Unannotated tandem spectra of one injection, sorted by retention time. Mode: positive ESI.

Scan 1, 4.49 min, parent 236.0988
236.0988=999
160.1219=363
105.0683=357
219.0496=340
131.0028=318
177.9230=318
194.1252=318
113.0853=296
125.0959=268
98.1006=257
126.0962=251
194.0947=246
171.1058=201
217.1003=167

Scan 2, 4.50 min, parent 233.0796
217.1069=999
233.0795=907
197.1643=621
214.0793=571
173.0826=428
218.1062=395
197.1197=344
215.1481=344
199.0755=126

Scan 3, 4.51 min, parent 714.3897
714.3802=999
609.3206=779
653.3345=617
634.5839=595
243.1269=580
711.3922=566
389.2671=529
363.1363=485
410.2597=470
137.0647=463
711.7918=463
217.1151=455
173.0775=441
693.4440=441

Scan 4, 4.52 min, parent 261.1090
261.1057=999
251.1128=491
192.9803=483
225.1467=483
259.2533=475
221.0905=450
252.1329=441
117.0689=425
214.9908=416
99.0461=408
137.0926=400
137.1299=400
207.1383=383
208.1524=333

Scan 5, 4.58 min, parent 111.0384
79.0217=999
88.0228=926
111.0377=743
87.0016=658
87.8716=646

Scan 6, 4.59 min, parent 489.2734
471.2493=999
105.0723=920
93.0691=781
435.2721=702
226.8201=692
125.0958=653
340.1019=653
284.1521=643
453.2420=643
376.7089=633
171.1058=623
192.0781=623
373.2085=613
177.1144=603

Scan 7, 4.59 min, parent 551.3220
291.2143=999
549.3104=701
299.1241=663
281.1324=653
236.1413=643
267.1643=643
167.0321=624
177.1311=615
245.1333=615
295.1524=605
330.2176=605
526.9911=605
97.9923=596
527.4954=596

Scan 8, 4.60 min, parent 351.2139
351.2127=999
349.1962=189
341.1843=182
101.0623=172
89.0608=153
293.1659=150
277.1833=145
333.2227=145
193.1321=141
291.1972=138
349.1643=133
251.0040=131
262.8183=131
167.1041=129

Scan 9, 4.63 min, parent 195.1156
195.1142=999
137.1042=284
111.0167=272
133.0815=260
111.0838=241
110.1137=237
131.0847=237
135.0565=210
125.0380=194
137.0623=171
130.0511=167
159.0896=167
125.0603=132
141.9649=120

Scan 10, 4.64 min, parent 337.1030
337.0998=999
290.2106=921
173.0669=620
233.1600=620
133.0632=594
143.0875=594
117.0666=569
319.2878=517
193.1431=508
93.0690=482
99.0400=482
179.1289=482
235.1556=482
257.1129=474

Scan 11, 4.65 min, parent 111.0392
91.0244=999
97.0303=868
87.9293=828
87.0090=736
99.0123=683
100.0304=683
92.9367=605
99.8866=197

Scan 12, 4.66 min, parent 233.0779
233.0751=999
114.0683=581
223.0306=406
217.1089=369
215.1275=333
187.0284=327
193.1209=321
214.1053=297
181.1219=291
190.1049=291
152.1070=266
211.0561=266
125.0135=260
230.1132=254

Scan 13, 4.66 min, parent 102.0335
88.0220=999
97.0328=323
100.0322=304
79.0139=279
79.0481=54

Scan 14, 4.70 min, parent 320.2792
320.2801=999
227.0624=264
159.0193=251
312.1594=196
219.1052=178
290.0548=178
291.1833=175
223.1670=173
147.1175=160
275.2007=157
120.0732=146
206.1178=146
230.0739=146
207.0579=141

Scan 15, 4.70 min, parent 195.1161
195.1158=999
193.0987=261
151.0520=237
174.0672=206
121.0423=189
191.1231=158
109.0689=113
177.1653=110
111.0208=93

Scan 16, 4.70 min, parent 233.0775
233.0797=999
217.1078=981
209.0708=504
202.1217=460
173.0798=442
163.1114=389
197.1222=354
216.9068=345
217.2084=265
220.2750=195

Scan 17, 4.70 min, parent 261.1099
261.1060=999
123.0453=370
229.1100=354
144.9889=328
183.9742=297
243.1544=297
217.0063=286
227.1673=270
232.1107=260
187.1126=203
245.1705=203
244.0511=193
243.0614=187
227.1163=125

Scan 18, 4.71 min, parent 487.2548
227.1263=999
327.2436=457
203.0328=439
277.1763=432
469.2524=426
438.1131=420
107.0808=414
255.1592=408
132.9851=402
227.0564=390
95.0878=378
177.1256=372
183.0989=366
196.0575=360

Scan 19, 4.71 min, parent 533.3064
533.3096=999
99.0439=569
227.1283=538
129.0554=515
179.1048=507
387.2217=507
513.3436=507
129.0961=500
307.1476=500
276.1248=476
223.1077=461
355.2126=461
377.2064=446
140.0974=438

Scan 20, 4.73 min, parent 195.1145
195.1138=999
136.0702=676
162.0747=432
185.0679=378
151.0252=372
179.1048=372
161.0791=329
139.0523=280
177.0172=213
177.1097=207
164.1413=152
136.1467=85
178.9133=37

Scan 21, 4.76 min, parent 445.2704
240.2313=999
445.2652=688
206.0480=492
425.2477=354
347.1993=335
181.1460=311
125.0535=306
383.2032=306
283.1492=291
137.0925=277
159.0770=277
186.8246=272
227.1245=268
343.2104=268

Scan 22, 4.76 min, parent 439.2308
439.2256=999
302.1917=302
271.0416=294
185.0950=281
93.0690=277
168.1077=264
162.0975=260
261.1417=256
326.0977=256
268.1366=252
240.2309=243
252.1263=243
215.1421=231
307.1816=231

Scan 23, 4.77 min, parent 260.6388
230.1011=999
220.1335=803
246.1084=787
253.0362=787
143.1088=742
131.9761=726
248.1115=696
187.1426=681
207.1352=681
227.0895=681
165.1260=666
227.1614=636
241.2457=560
191.0490=515

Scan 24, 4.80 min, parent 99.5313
98.0277=999
88.0207=907
79.0163=707

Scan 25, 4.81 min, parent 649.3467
227.1272=999
131.0892=879
435.1599=689
647.3557=689
291.1123=679
139.0781=669
252.1295=669
376.2151=659
181.0523=649
287.2011=649
451.2722=639
570.9184=639
219.1466=619
316.1306=619

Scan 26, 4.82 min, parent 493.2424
493.2383=999
249.1130=306
135.0842=273
491.3261=240
250.1144=212
133.0632=205
439.2988=200
491.2917=186
426.4704=177
143.1136=165
262.8763=163
255.2166=158
453.4667=155
279.2291=151

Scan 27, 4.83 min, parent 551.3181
551.3252=999
516.2896=655
519.3273=639
142.0526=591
227.1358=536
375.2110=536
227.1705=519
333.1634=519
549.3716=512
167.1143=496
215.1772=480
365.2150=480
435.2401=480
325.2045=464

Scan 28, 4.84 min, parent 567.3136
565.3707=999
267.1675=772
177.0557=607
565.3013=521
565.3348=490
547.3319=484
181.0470=460
567.3216=460
295.0705=417
207.1181=411
468.2064=411
536.3557=398
249.1084=392
198.1309=386

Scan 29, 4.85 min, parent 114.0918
114.0925=999
86.0954=117

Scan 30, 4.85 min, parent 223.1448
195.1159=999
177.0540=641
149.0214=358
120.0495=279
185.0087=255
107.0522=223
127.0737=223
153.0698=215
123.1271=199
196.1163=191
137.0600=183
178.0584=179
141.9555=175
180.0828=175

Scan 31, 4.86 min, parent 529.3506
493.3202=999
527.3372=845
303.1478=701
309.2340=692
115.0706=672
209.0712=672
440.3303=672
127.1095=663
172.0746=663
331.0491=653
478.3220=653
149.0627=634
183.1019=634
320.1126=624

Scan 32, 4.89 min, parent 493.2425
493.2409=999
491.2664=161
462.5415=126
165.0981=122
98.0671=114
416.2974=113
159.1148=111
419.1700=106
229.1284=105
273.1832=105
295.0706=105
93.0710=103
131.0893=103
205.0976=100

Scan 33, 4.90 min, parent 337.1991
337.1992=999
335.1942=785
159.1198=749
267.1254=726
235.0795=702
302.2068=702
285.0896=690
257.1545=678
277.0940=666
175.9926=654
149.0991=643
180.1121=619
219.0585=607
288.2940=607

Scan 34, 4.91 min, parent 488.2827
453.2482=999
227.1274=509
471.2646=458
454.2529=450
245.1376=422
283.1596=366
226.9669=354
485.2730=354
453.3367=322
96.0908=283
171.1345=263
383.2152=263
249.1242=243
194.0920=239

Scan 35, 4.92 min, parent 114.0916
114.0919=999
96.0771=111

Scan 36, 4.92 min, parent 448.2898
133.0661=999
245.1270=389
181.1300=321
109.0660=307
326.2019=303
80.0251=280
114.0514=280
125.1270=280
243.1546=280
239.1474=276
187.1345=271
403.2432=267
248.1304=262
181.0604=258

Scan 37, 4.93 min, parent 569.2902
569.2961=999
567.3079=439
498.8057=309
112.9944=294
191.1150=267
199.1147=267
409.2136=267
251.1488=259
209.1659=255
243.1255=255
367.1512=252
566.3548=252
211.0909=244
551.3109=244

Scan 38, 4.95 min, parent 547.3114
328.2553=999
387.2378=865
224.1781=843
530.3156=832
137.0600=821
115.0770=810
285.1029=810
225.1286=799
511.3547=799
427.7000=788
138.0906=766
243.1578=743
369.2327=710
223.1308=699

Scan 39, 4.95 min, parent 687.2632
687.2645=999
685.3721=374
479.3049=361
344.1319=334
499.2720=308
365.2530=295
224.0770=290
287.2047=290
107.0891=286
685.3798=286
184.0742=277
170.0906=273
510.2186=273
207.0981=264

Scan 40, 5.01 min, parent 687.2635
687.2559=999
502.2747=599
161.1023=406
357.4344=401
78.9969=340
351.1796=340
143.1136=335
184.0741=335
376.2498=318
669.3836=318
225.0480=313
507.3083=307
214.2130=302
339.2738=302

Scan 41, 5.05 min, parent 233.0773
233.0803=999
209.1342=657
174.0831=583
217.1412=574
215.1351=537
111.0586=518
111.0419=509
173.0747=481
177.0358=472
173.0982=462
193.1071=407
217.1823=398
217.1033=361
153.1262=333

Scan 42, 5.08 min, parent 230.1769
213.1472=999
139.0758=745
195.1346=567
107.0871=559
196.1690=550
151.1279=525
214.1560=517
149.1330=491
135.1258=474
150.0619=466
213.1146=466
220.0894=415
179.9093=322
212.1001=288

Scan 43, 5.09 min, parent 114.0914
114.0911=999
83.0369=82

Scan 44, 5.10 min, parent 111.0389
99.0101=999
97.0284=906
87.0015=895
96.0076=697
99.9243=465
92.9386=453
88.0188=418

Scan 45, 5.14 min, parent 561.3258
543.3179=999
525.2999=645
415.2337=574
373.2247=521
143.1053=464
171.1389=464
355.2131=464
559.3850=445
559.3297=373
189.1162=339
141.0992=325
198.1172=325
232.1320=320
454.2627=315

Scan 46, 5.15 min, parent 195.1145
195.1149=999
178.0900=237
159.9784=197
139.0054=180
147.0404=165
153.9711=152
135.0425=112
155.0757=96

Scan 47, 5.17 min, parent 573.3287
555.3098=999
413.2179=458
227.1244=389
571.2908=375
571.2511=370
123.0829=356
327.0904=347
428.1429=347
143.1041=328
349.1693=319
91.0548=310
135.0773=305
99.0440=301
253.1027=301

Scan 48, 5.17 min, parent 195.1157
195.1158=999
125.0345=342
151.1133=336
135.0819=310
129.9038=290
83.0823=280
150.9716=280
118.9433=274
163.0024=274
149.1355=269
177.1046=254
123.0145=207
139.0547=181
167.1452=129

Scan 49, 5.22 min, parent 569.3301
569.3218=999
227.1255=498
175.1549=300
255.1214=296
502.1946=284
99.0440=276
566.3036=276
121.0644=272
301.1767=269
325.2368=269
140.0693=265
285.0961=265
348.1782=253
567.3466=253

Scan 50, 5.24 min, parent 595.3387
595.3475=999
593.3362=493
593.2964=336
181.0751=307
228.1394=286
245.1427=286
349.2474=282
379.1863=274
160.9910=265
269.2252=265
375.2751=265
399.6745=265
119.0864=261
468.1807=257

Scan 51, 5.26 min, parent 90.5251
90.5244=999
88.0263=561
83.8997=517

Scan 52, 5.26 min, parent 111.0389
88.0211=999
87.0045=974
99.0142=765
97.0314=728

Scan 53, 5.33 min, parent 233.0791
233.0785=999
210.1156=373
149.9352=353
159.0795=346
215.0896=346
123.0774=333
217.1646=293
215.1858=240
216.1287=200
173.0955=180
219.2554=140
174.8050=127

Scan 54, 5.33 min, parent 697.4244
697.4268=999
268.2635=266
695.4261=126
509.3243=122
643.4249=113
473.2949=108
679.4170=108
350.1988=106
489.2657=106
694.4508=101
140.0726=98
143.1064=98
588.3390=98
255.2101=96

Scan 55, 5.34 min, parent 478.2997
268.2605=999
443.2586=929
444.2890=907
245.1360=891
320.2951=702
321.3049=599
189.1143=524
217.1441=524
227.1242=470
338.3092=464
273.1763=399
199.1331=394
443.3300=351
395.2155=346

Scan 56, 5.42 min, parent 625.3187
625.3224=999
559.5143=264
205.1304=225
337.2387=225
184.0715=193
147.1176=185
438.2217=182
126.0694=177
623.3730=177
245.1675=174
445.1906=174
623.2980=172
97.0950=169
120.0625=169

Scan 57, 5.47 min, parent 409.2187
409.2194=999
407.2435=322
141.1442=309
374.1974=249
111.0796=242
127.1095=221
263.9604=217
161.0918=200
287.1575=196
160.0867=193
247.1700=175
377.2802=175
209.0970=172
379.2056=172

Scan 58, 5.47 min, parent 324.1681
324.1675=999
176.0846=761
161.0586=416
191.1041=401
117.0950=331
141.0970=313
301.1768=308
190.1009=303
145.0537=294
187.0748=294
121.0622=289
142.0076=289
196.2359=285
133.0658=280

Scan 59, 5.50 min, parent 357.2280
357.2242=999
263.1020=536
355.2409=521
329.1384=485
149.0943=478
321.2518=470
251.0922=449
163.0762=427
152.0483=405
244.2254=405
90.9942=376
105.0317=376
333.2192=376
338.3482=376

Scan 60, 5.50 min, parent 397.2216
101.0963=999
363.1438=951
133.0638=939
361.2521=841
225.1078=804
221.1525=768
174.1361=755
83.0842=707
161.1297=707
191.1096=683
247.1732=683
369.0852=658
368.0509=646
391.1990=634

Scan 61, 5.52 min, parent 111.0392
99.5327=999
90.5263=875
98.5122=546
108.5154=546
99.0124=523
74.9853=437
100.1710=281

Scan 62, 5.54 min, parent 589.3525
289.1456=999
306.1694=184
385.2199=181
120.9580=165
387.2474=160
290.1513=148
557.3315=143
587.3184=130
172.9441=129
589.3495=124
379.2094=122
254.9341=117
274.9405=117
439.1021=117

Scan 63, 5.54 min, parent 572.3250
289.1455=999
227.1289=394
307.1566=344
95.0510=226
211.1140=216
225.0779=211
557.3402=211
365.2378=181
555.3520=181
176.0796=178
425.6949=176
245.1384=173
383.2033=168
187.1074=163

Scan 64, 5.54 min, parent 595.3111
311.1266=999
557.3259=235
97.0637=200
595.3148=197
387.2690=183
443.0792=176
132.0972=171
211.0938=166
371.2346=162
399.2929=159
227.1326=155
111.0796=152
346.1927=152
402.2737=152

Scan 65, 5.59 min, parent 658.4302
344.3172=999
308.2951=657
345.3190=338
326.3029=188
309.2973=165
278.2849=124
306.2772=71
346.3291=70
619.2173=62
290.2842=60
291.2621=58
225.2181=53
345.2019=53
337.1071=52

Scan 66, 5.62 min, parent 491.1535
334.0959=999
149.0615=256
335.1008=252
160.9918=154
475.1110=136
371.0786=116
105.0350=105
179.0005=102
267.0590=84
336.1687=83
121.0425=81
319.2346=65
309.2130=65
241.0822=62

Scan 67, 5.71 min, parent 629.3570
227.1307=999
441.2482=522
229.1525=517
271.0943=482
626.3944=454
594.3730=431
576.3516=420
577.3639=420
325.2012=397
143.1090=375
372.1662=375
289.2670=369
317.9184=363
613.3625=358

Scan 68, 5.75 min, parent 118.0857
118.0853=999
109.0316=175

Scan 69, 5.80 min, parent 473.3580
473.3538=999
370.2983=989
212.1663=927
202.1559=906
228.1580=803
183.1596=649
262.1195=649
217.0799=639
99.0662=628
143.0780=628
175.0813=628
263.1214=628
383.3047=618
143.1066=598

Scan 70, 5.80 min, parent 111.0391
109.0151=999
80.0144=987
93.0691=650
97.0265=638
99.0084=638
91.0302=626
88.0207=349

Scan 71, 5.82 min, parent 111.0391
105.0173=999
87.0016=898
93.0671=840
97.0265=825
96.0107=782
99.9244=753
106.0323=753
99.0144=739
88.0244=724
104.1249=420
95.9583=319

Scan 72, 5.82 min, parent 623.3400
623.3396=999
621.3986=590
437.2195=381
621.3314=349
425.1906=317
83.0479=309
346.1373=301
612.7305=281
435.2360=277
279.1195=265
211.1198=261
455.2593=261
402.2180=257
621.3661=253

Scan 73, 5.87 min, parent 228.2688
228.2663=999
123.0807=227
124.0486=221
151.0327=214
151.1036=214
127.1140=185
210.1677=175
211.1000=165
137.0926=159
217.1589=159
183.1422=152
175.1549=101
213.8466=62

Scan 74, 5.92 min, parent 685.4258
685.4191=999
683.3516=731
399.2986=658
137.1344=634
313.2599=634
251.1687=601
352.2031=601
274.1432=593
279.1280=569
427.2875=552
683.4151=544
669.3811=536
119.0885=520
256.1733=520

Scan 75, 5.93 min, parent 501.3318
296.2934=999
501.3343=718
206.0469=619
363.3348=379
297.2993=122
298.3040=116
143.1064=107
316.2365=99
358.2353=99
224.0530=96
308.3079=96
359.1992=91
487.3004=90
189.0292=88

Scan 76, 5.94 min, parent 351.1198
351.1190=999
188.0793=306
88.0822=297
313.1860=252
274.1136=248
340.1823=243
177.0595=230
210.1185=220
216.1521=220
171.0121=211
339.1858=194
253.2136=185
189.1632=166
89.0025=162

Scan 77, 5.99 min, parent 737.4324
421.3386=999
737.4318=974
719.4407=782
735.3824=691
422.3343=608
283.1624=583
735.4178=575
355.2278=558
475.6556=541
488.2505=541
460.3076=533
368.1611=516
577.3285=516
201.1591=508

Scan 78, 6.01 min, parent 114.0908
114.0911=999
92.0477=242

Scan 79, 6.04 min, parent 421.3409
343.2253=999
387.7973=972
293.2191=874
317.1282=861
265.1049=833
419.2390=833
410.1910=791
342.1654=763
387.2143=750
315.2759=735
189.0786=722
350.6530=708
171.1370=680
217.1384=680

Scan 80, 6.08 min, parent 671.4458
671.4454=999
461.2897=200
367.2086=174
205.1176=171
169.1327=162
137.0996=159
175.0761=159
323.2110=159
482.7758=152
483.3569=152
207.1412=150
227.0508=150
209.1517=147
244.0981=147

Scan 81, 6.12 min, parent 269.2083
269.2107=999
105.9482=237
233.1477=211
151.1058=208
165.1617=204
135.1172=201
155.1054=198
177.1626=188
253.2164=188
250.1792=185
123.1136=181
250.1540=178
228.2292=175
95.0858=162

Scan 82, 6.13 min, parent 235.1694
235.1667=999
179.1048=581
222.1259=482
163.1394=446
155.0707=376
219.1935=326
217.1157=319
224.0975=255

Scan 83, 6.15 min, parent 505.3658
322.3094=999
505.3613=561
227.1251=493
467.3463=465
133.0861=424
194.1943=424
324.2050=417
121.0993=410
149.0917=410
191.0710=410
498.2773=410
112.0833=404
275.2008=397
469.2434=397

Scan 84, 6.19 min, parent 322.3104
322.3088=999
139.0547=317
195.0985=255
283.3366=247
137.0111=243
305.2510=230
282.3199=206
216.9831=201
205.0491=197
101.0563=189
239.1999=189
273.1371=181
320.2832=181
247.2387=177

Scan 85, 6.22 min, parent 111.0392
98.5105=999

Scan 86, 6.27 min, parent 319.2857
282.3154=999
283.3257=445
137.1090=440
255.0613=342
95.0841=325
271.2253=325
209.1604=314
135.1190=308
302.7108=297
147.1154=291
226.2541=263
317.2052=251
115.0707=240
245.0651=240

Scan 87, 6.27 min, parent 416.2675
319.2852=999
336.3122=932
369.1618=858
136.9231=566
370.1785=516
373.2792=483
381.2983=483
310.2137=466
89.0571=458
399.2563=450
320.2890=441
145.0993=433
321.2840=433
181.0954=400

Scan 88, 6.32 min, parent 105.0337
105.0333=999
90.3808=217

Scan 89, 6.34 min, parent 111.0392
97.0308=999
87.0016=884
99.0143=572
91.9676=354
81.0330=239
100.9064=198
109.0254=166

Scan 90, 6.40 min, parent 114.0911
114.0917=999
83.0696=190

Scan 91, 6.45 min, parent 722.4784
722.4831=999
133.0863=719
284.3322=577
713.9599=519
719.5294=314
247.2023=272
720.5212=269
684.4453=255
718.5243=236
714.9669=233
291.2381=222
714.4622=216
177.1107=208
292.2568=208

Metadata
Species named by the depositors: Homo sapiens
Acquired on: maXis
Preparation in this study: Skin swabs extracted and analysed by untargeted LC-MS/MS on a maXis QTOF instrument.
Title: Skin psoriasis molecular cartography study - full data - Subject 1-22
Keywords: Skin, Psoriasis
Repository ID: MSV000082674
